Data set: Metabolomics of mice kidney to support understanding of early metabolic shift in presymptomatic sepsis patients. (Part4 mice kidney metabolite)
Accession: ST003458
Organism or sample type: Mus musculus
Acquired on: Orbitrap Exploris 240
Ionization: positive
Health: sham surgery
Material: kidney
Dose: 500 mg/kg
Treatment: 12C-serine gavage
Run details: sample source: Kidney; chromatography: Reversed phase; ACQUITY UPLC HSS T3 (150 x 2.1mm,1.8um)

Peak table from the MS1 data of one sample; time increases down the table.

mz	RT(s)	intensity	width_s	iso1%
521.748	401	3.3e5	5	-
689.357	401	3.3e5	3	-
877.461	401	3.2e5	3	-
394.197	401	2.9e5	5	-
146.118	401	1.9e6	3	-
239.137	401	1.5e6	3	-
813.930	401	1.3e6	3	65
609.657	401	1.3e6	3	100
601.356	401	1.0e6	4	71
630.360	401	7.0e5	3	-
568.831	401	6.6e5	3	-
671.383	401	6.2e5	3	-
711.926	401	5.8e5	3	-
590.028	401	5.2e5	3	-
360.213	401	5.1e5	3	-
503.540	401	4.7e5	3	-
157.133	401	4.3e5	5	-
565.335	401	4.3e5	3	-
199.180	401	4.2e5	4	-
185.128	401	3.6e5	3	-
727.383	401	3.6e5	5	-
187.126	401	1.9e5	316	-
199.126	401	1.9e5	20	-
163.133	401	1.8e5	9	-
375.130	402	2.0e6	3	21
263.139	402	1.9e6	3	17
221.111	402	1.9e6	3	-
243.170	402	1.8e6	3	-
594.312	402	1.4e6	3	56
588.055	402	1.3e6	3	55
596.290	402	1.3e6	3	37
588.306	402	1.3e6	3	-
783.737	402	1.3e6	3	144
596.039	402	1.1e6	3	87
643.933	402	1.0e6	3	-
794.383	402	9.8e5	3	111
643.733	402	9.0e5	3	-
397.112	402	8.6e5	3	-
599.653	402	8.0e5	3	107
670.657	402	7.4e5	3	127
